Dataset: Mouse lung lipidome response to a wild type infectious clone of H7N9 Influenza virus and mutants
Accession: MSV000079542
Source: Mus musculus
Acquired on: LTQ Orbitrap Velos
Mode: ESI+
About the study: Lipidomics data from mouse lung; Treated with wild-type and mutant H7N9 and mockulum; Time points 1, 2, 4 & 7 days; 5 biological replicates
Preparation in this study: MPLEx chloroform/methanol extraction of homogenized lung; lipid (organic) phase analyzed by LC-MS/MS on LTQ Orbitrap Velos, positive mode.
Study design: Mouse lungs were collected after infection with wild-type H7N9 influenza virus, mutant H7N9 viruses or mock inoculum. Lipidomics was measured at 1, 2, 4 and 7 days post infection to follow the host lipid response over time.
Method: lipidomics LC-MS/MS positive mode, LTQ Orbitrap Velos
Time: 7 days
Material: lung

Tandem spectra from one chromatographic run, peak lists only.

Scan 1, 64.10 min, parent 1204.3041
251.284 196
281.219 408
341.017 236
355.175 466
371.119 690
429.169 197
445.166 999
502.573 209
835.731 258
912.813 231
1144.032 189
1145.933 270
1169.091 224
1187.298 517

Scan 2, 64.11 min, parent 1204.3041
340.953 233
355.096 999
371.088 413
445.139 570
519.116 241
769.733 318
816.396 225
838.736 290
991.822 235
1012.712 273
1015.994 390
1144.430 484
1186.253 574
1187.056 299

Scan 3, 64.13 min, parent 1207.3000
281.143 439
355.390 408
357.249 518
372.763 479
445.099 489
520.326 409
619.289 266
781.886 445
901.905 399
1145.066 407
1147.298 472
1163.484 304
1189.020 999
1190.252 525

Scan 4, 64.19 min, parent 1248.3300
441.278 605
506.437 314
546.644 521
612.447 384
793.675 290
856.837 690
912.930 360
928.228 348
1100.173 405
1101.931 306
1171.281 454
1211.052 999
1230.236 730
1231.093 552

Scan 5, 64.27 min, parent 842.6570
183.978 999
657.617 228
701.750 43
757.604 117
783.652 67
784.759 50
824.856 83

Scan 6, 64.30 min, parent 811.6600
184.021 476
626.603 44
627.609 65
628.639 78
670.749 78
750.824 48
751.703 868
752.656 999
753.514 57
793.796 137

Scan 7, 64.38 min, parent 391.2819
113.076 311
148.972 999
166.967 201
261.133 180
279.123 974
373.263 91

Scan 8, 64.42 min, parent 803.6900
184.030 999
184.993 176
186.010 59
662.689 138
759.646 53
760.599 74
784.731 97
785.769 201

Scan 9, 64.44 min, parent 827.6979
184.009 999
184.830 43
686.742 103
766.537 44
767.697 322
768.744 140
809.798 248

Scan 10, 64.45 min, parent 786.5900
184.044 999
364.298 61
367.425 52
392.350 714
395.406 243
420.366 190
601.571 80
645.673 176
725.814 40
726.629 313
727.612 137
767.862 52
768.745 249

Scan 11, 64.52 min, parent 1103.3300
163.060 51
223.063 69
225.043 42
237.078 999
238.078 380
239.074 243
311.097 61

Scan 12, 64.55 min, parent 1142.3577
543.407 325
600.673 430
797.849 307
805.312 291
818.345 509
836.691 483
857.362 390
886.703 373
1068.582 281
1082.821 379
1084.070 302
1085.090 388
1124.885 774
1126.138 999

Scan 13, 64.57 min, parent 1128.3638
499.794 125
504.234 187
789.661 140
807.943 122
945.793 165
1004.966 132
1024.135 133
1052.231 999
1053.246 167
1070.033 228
1082.984 148
1084.756 197
1111.140 766
1112.086 295

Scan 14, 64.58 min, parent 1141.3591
451.392 453
557.695 389
619.415 352
634.444 348
684.116 308
908.130 300
1027.089 393
1057.144 291
1078.083 344
1081.174 440
1082.150 292
1091.130 309
1123.035 635
1124.092 999

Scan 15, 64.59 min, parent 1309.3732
429.245 438
503.099 279
504.216 259
608.502 186
779.751 242
832.892 259
868.608 220
1245.311 250
1254.428 224
1259.555 358
1260.879 569
1261.631 999
1275.161 281
1293.117 244

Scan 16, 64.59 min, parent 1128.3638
236.971 53
679.824 68
753.756 50
965.881 48
1050.604 117
1051.291 999
1054.093 51
1068.061 87
1082.168 51
1083.439 117
1094.677 48
1110.021 143
1111.152 225
1128.380 530

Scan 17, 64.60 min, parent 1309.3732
325.145 99
355.250 125
356.171 200
429.083 184
430.222 104
503.254 97
889.278 116
1037.341 126
1087.658 132
1209.887 107
1259.408 334
1260.362 999
1274.514 364
1291.211 242

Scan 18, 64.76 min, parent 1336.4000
281.030 351
341.097 199
355.132 954
371.249 170
429.153 999
445.280 151
503.222 702
519.162 140
856.223 158
1259.282 404
1273.490 469
1276.259 386
1301.917 135
1319.402 224

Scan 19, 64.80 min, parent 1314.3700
1193.965 657
1254.160 524
1265.435 613
1296.386 999

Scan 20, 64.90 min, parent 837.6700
146.981 158
184.072 45
653.599 90
654.612 999
778.604 401

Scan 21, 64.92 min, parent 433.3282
99.112 154
127.071 554
141.093 660
149.024 130
211.049 62
275.104 970
289.094 999
293.191 284
307.176 284
320.940 450
322.949 364
345.087 78
415.419 184
416.396 65

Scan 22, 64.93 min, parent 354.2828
103.058 999
175.086 662
337.287 319

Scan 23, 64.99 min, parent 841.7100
183.990 799
655.568 105
656.631 999
756.613 229
780.683 67
781.693 406
782.664 176
783.778 44
794.559 74
822.825 53
823.785 286

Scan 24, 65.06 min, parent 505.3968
283.073 167
417.105 241
419.688 74
431.445 86
445.397 344
447.360 90
459.437 79
460.270 321
463.414 94
473.544 69
487.428 999
488.205 160
489.010 99
497.090 90

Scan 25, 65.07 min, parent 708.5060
184.072 83
439.201 187
495.263 999
551.325 502
607.387 107

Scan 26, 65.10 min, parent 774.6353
184.035 999
385.348 46
390.245 141
633.630 538
650.621 95
731.538 238
756.718 129

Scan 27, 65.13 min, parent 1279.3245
281.055 559
326.050 361
340.928 797
342.027 456
355.097 593
356.130 390
371.087 999
429.195 963
431.147 406
445.174 764
447.135 327
1220.102 361
1244.468 376
1262.335 619

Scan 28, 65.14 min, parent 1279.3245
281.113 404
341.063 633
355.141 999
356.152 452
371.299 630
429.074 949
430.123 327
445.206 540
446.207 525
1009.352 241
1213.197 241
1243.141 280
1261.096 388
1262.005 326

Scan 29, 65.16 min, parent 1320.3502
639.387 283
762.757 338
779.782 286
838.927 522
842.708 358
924.008 282
957.080 474
1149.105 373
1158.923 427
1234.706 286
1264.117 413
1277.347 322
1285.404 327
1303.201 999

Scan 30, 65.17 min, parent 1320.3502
870.883 423
893.701 655
899.062 419
954.940 999
956.355 766
1012.993 597
1039.947 706
1106.491 594
1224.153 395
1245.993 415
1274.153 561
1291.174 516
1302.409 682
1303.347 475

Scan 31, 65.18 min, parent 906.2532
149.044 490
167.054 101
221.083 599
225.042 431
239.094 308
281.050 372
285.008 330
299.060 496
341.016 554
355.068 999
359.027 889
400.983 138
415.035 187
429.087 300

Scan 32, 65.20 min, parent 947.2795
661.805 309
665.729 437
690.577 208
784.677 235
785.776 201
815.858 212
836.865 292
838.136 240
865.943 354
883.916 623
902.115 217
911.973 280
929.032 999
929.857 473

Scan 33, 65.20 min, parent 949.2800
499.523 194
602.275 191
705.612 386
791.577 272
802.644 174
819.583 237
838.772 475
864.793 999
865.713 265
872.855 231
888.841 167
904.030 388
930.925 471
931.810 750

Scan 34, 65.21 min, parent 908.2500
149.044 767
221.083 874
225.042 565
239.093 409
281.049 432
285.008 426
299.060 599
341.016 612
355.068 999
356.068 466
357.065 539
359.026 911
360.027 416
361.024 458

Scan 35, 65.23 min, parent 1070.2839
237.054 999
311.140 196
341.029 63
355.156 234
371.143 89
385.128 61
429.143 133
445.140 100
459.181 94
503.262 76
607.308 78
681.301 89
1052.030 98
1053.122 61

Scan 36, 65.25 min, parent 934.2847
429.210 204
577.606 248
606.575 228
614.729 268
653.532 187
837.188 286
839.808 210
849.871 299
871.899 269
873.946 353
874.654 516
876.671 183
915.962 999
916.959 188

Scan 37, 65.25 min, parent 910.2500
149.044 999
221.083 748
225.042 527
239.094 379
299.060 423
301.057 382
341.016 380
343.014 528
355.068 691
356.068 560
357.066 967
359.028 580
360.027 444
361.024 879

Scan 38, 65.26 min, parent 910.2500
283.057 118
341.037 159
342.169 142
343.033 235
355.089 268
356.114 261
357.083 438
358.122 171
359.097 118
429.136 380
430.120 455
431.117 999
432.121 500
433.098 338

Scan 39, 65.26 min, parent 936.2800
304.968 142
549.629 155
606.486 167
675.534 137
679.884 212
683.355 167
834.733 220
854.810 204
873.032 151
877.750 406
891.106 210
900.707 389
917.739 354
918.852 999

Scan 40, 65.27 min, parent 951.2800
366.208 386
487.594 461
711.960 410
713.518 375
745.604 474
768.798 386
777.595 649
811.937 515
866.965 800
908.462 531
909.453 449
919.174 758
932.875 999
934.066 777

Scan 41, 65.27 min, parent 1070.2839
223.063 116
237.078 999
238.078 223
239.075 119

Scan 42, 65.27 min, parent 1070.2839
237.017 999
238.049 235
238.951 261
281.032 87
311.070 164
312.158 77
355.098 191
357.054 84
371.143 105
385.162 93
445.078 112
459.145 92
609.346 72
1054.063 98

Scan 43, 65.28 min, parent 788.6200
184.047 999
185.031 67
603.595 243
647.703 120
770.795 110

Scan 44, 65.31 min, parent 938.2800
306.007 693
307.025 215
639.540 214
640.410 255
819.835 198
835.802 140
836.814 121
877.904 289
878.779 551
879.665 138
902.680 133
919.769 829
920.831 999
921.845 191

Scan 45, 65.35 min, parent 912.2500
149.044 910
221.083 600
222.083 483
223.080 665
225.042 508
283.047 412
301.058 547
343.014 473
357.065 999
358.066 633
359.059 615
361.025 940
362.025 622
363.022 570

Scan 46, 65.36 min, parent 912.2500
342.974 337
343.996 207
344.983 238
357.050 568
358.047 349
359.094 361
429.110 195
430.138 332
431.092 999
432.087 727
433.105 960
434.079 312
893.877 184
895.047 273

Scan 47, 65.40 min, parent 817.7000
184.009 999
185.015 201
186.052 43
798.804 109
799.784 152

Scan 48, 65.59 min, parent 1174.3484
163.060 44
223.062 122
225.042 44
237.078 999
238.078 215

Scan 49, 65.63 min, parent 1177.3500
163.059 48
223.062 92
237.078 999
238.078 342
239.074 192
311.096 54

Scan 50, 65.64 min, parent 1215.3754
637.839 414
686.823 357
725.708 455
853.818 358
902.169 563
910.505 322
950.615 364
984.133 732
998.974 434
1075.969 389
1106.945 494
1129.703 350
1198.534 999
1199.222 733

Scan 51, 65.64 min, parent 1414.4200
430.167 67
791.312 619
869.983 358
905.749 751
917.655 328
1131.826 529
1350.662 999
1354.525 364
1355.136 158

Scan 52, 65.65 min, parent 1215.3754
690.862 358
779.139 587
834.861 415
837.884 453
877.655 369
899.269 886
996.729 692
1075.002 340
1091.878 356
1127.661 374
1141.410 383
1155.128 408
1197.313 766
1198.269 999

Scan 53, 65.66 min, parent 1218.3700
374.151 680
591.505 466
783.882 684
862.780 482
999.818 417
1012.074 603
1114.364 584
1130.498 999
1141.559 553
1172.132 529
1175.477 753
1186.082 548
1200.224 684
1201.044 497

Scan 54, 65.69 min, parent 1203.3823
445.101 58
564.573 58
791.654 57
821.655 66
1076.236 69
1125.403 171
1126.369 999
1127.240 68
1143.137 82
1154.496 170
1164.411 142
1168.268 120
1185.002 54
1186.681 104

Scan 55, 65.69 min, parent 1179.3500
163.059 68
223.062 75
225.057 44
237.078 999
238.078 443
239.074 444
240.075 111
311.096 55

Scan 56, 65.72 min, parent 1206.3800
655.655 348
769.063 273
824.386 265
837.938 994
852.906 288
908.663 462
924.972 368
982.045 500
1082.914 472
1090.509 270
1112.489 276
1129.326 999
1146.464 646
1188.157 971

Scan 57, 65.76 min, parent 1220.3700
339.185 317
463.408 293
620.593 290
632.367 408
776.397 306
778.580 365
794.883 305
841.607 373
1046.983 361
1100.470 378
1133.131 276
1187.901 260
1202.362 999
1203.116 451

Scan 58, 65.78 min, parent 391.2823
113.083 310
148.961 916
166.956 190
261.005 213
279.089 999
373.273 91

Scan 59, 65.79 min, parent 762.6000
184.055 999
185.038 47
575.597 42
577.574 95
621.670 42
663.528 231

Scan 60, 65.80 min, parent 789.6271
183.994 999
184.990 102
605.591 902
606.380 49
649.579 201
666.706 48
747.570 106
771.771 52
772.724 65

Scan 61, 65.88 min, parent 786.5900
184.004 999
364.237 52
390.245 46
392.267 465
395.349 164
420.310 176
448.405 89
601.522 94
645.652 103
726.643 189
727.598 133
743.420 40
767.766 61
768.698 260

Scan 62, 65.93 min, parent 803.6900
184.011 999
184.963 142
185.964 50
662.701 341
760.620 96
784.851 72
785.791 253

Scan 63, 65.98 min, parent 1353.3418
651.273 296
718.420 149
789.847 148
896.085 127
948.078 125
1222.254 337
1264.167 203
1267.035 520
1294.341 132
1295.544 131
1334.237 225
1336.411 999
1337.367 107

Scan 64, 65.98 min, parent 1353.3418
281.064 345
340.987 702
355.051 639
371.157 868
372.107 331
429.150 999
430.093 665
445.097 796
446.172 405
519.083 371
739.894 240
1294.166 232
1335.262 725
1344.095 271

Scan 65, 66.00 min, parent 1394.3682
694.595 258
783.364 285
804.599 232
818.559 778
962.716 525
1024.196 285
1135.458 585
1176.727 355
1195.228 358
1307.079 389
1333.525 196
1335.495 273
1349.568 406
1377.365 999

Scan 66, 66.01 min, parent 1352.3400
281.096 233
341.021 433
355.043 870
371.164 756
429.084 999
445.180 657
503.361 316
939.388 118
1037.808 119
1138.276 131
1293.419 125
1298.951 120
1316.144 189
1334.248 719

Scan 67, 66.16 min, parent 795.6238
197.038 999
543.612 107
585.605 125
599.605 267
611.632 117
645.541 119
654.634 189
671.598 111
699.628 104
713.595 165
736.706 98
763.662 450
764.673 171
777.650 507

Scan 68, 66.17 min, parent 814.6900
184.050 999
185.040 102
629.620 51
673.708 42
754.688 48
795.800 85
796.794 214

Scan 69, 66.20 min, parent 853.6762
184.100 172
670.669 66
711.811 60
712.703 790
794.683 999
795.964 48
810.700 175
835.908 100

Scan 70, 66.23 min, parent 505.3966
281.007 502
282.060 189
283.007 603
343.006 83
417.198 299
442.386 77
445.289 112
447.332 174
459.519 71
460.303 380
461.311 85
487.494 999
488.434 232
489.347 68

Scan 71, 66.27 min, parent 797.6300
109.101 56
123.117 38
135.116 40
184.072 736
196.072 83
197.080 938
198.083 280
264.268 60
797.632 999

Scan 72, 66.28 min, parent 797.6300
184.021 237
197.034 999
197.999 321
600.628 215
614.677 160
656.670 585
714.763 150
715.654 179
737.640 202
738.687 552
764.698 159
765.729 301
766.791 152
779.785 249

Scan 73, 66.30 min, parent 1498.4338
601.697 132
623.571 114
651.746 87
873.434 229
875.418 150
877.829 49
878.789 41
879.520 225
880.441 167
896.677 100
897.475 999
903.624 168
923.657 56
1190.310 81

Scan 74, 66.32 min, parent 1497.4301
461.161 155
599.897 206
600.642 160
602.503 175
763.069 164
873.607 177
874.481 367
878.501 192
880.566 540
895.381 757
896.533 278
897.965 999
898.923 377
1479.554 344

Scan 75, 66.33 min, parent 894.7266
184.101 476
591.583 175
592.546 262
593.556 261
613.630 224
709.772 740
809.763 999
812.830 204
834.660 191
835.751 289
836.717 770
876.087 186
877.005 374
877.817 289

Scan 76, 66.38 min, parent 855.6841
120.965 77
123.979 68
162.805 64
184.072 999
185.075 186
186.075 92
211.242 62
256.963 76
351.233 65
525.753 66
609.531 69
672.618 223
795.761 79
801.393 64

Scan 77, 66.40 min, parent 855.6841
184.038 77
692.766 127
714.797 411
769.645 170
770.695 130
795.724 233
796.699 999
797.750 254
812.881 94
813.865 90
819.931 72
837.062 114
837.885 653
838.927 147

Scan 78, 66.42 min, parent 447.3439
99.081 139
141.106 669
148.981 59
289.102 999
307.199 335
431.111 50

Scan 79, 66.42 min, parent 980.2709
149.044 899
167.054 158
221.083 862
225.041 609
239.093 386
281.049 742
285.008 409
299.060 966
341.016 635
344.974 235
355.068 900
359.026 999
415.034 441
429.085 199

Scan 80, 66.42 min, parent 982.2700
149.044 999
221.083 967
225.041 683
239.094 466
281.050 725
285.008 433
299.061 912
300.061 293
341.016 577
355.069 720
359.027 770
360.027 330
361.023 389
415.034 297

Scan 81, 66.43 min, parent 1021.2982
311.120 228
364.237 359
659.582 242
692.632 347
694.847 999
695.758 397
865.947 481
881.594 495
910.723 296
959.289 332
962.028 862
979.118 319
1003.689 783
1004.545 422

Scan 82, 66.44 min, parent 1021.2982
413.362 176
474.524 229
539.453 188
691.611 239
693.648 442
719.741 275
885.050 234
922.029 215
923.343 159
961.209 419
976.806 172
991.730 211
1002.980 999
1003.870 699

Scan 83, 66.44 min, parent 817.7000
184.072 999
185.076 148
186.077 47

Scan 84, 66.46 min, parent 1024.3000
281.106 225
407.194 312
603.689 234
680.546 233
723.468 402
743.583 241
838.897 224
876.286 243
879.901 241
963.957 999
988.151 290
991.906 370
1006.280 533
1007.169 252

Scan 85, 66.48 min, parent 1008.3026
429.157 113
503.204 156
613.710 106
724.658 109
856.873 99
877.827 101
893.820 108
947.913 366
948.619 133
963.399 117
975.883 159
990.091 999
991.069 436
991.983 90

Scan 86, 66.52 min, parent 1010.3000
355.095 764
431.161 324
505.383 467
547.444 316
700.921 331
863.844 508
864.610 491
877.941 919
881.943 466
921.884 639
931.618 437
949.958 339
951.661 762
992.171 999

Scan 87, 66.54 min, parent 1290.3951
586.780 407
653.404 262
669.267 181
779.519 326
837.692 246
885.996 223
984.070 202
1078.163 357
1155.965 223
1213.898 196
1216.081 217
1230.511 505
1272.469 999
1273.927 216

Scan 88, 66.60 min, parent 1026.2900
371.170 156
837.764 532
838.772 378
863.719 145
865.063 238
912.185 175
935.977 165
940.737 144
964.087 174
965.814 180
977.281 493
1007.971 999
1009.010 607
1009.978 137

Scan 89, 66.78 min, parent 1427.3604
577.700 297
603.761 86
799.764 41
825.852 49
835.769 41
851.568 999
852.758 47
853.511 59
859.639 52
877.806 72
933.752 57
962.531 96
1391.993 56
1410.603 41

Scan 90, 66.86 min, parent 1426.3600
518.674 317
575.588 581
577.711 392
642.458 473
680.551 509
799.743 516
824.705 376
827.777 318
849.442 999
851.711 265
935.936 367
943.867 427
1223.355 376
1392.678 339

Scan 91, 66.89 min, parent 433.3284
85.101 316
99.068 164
127.025 614
141.053 649
148.963 196
275.069 999
289.129 946
293.219 275
307.144 247
318.974 73
320.896 422
322.908 351
415.421 179
416.364 54
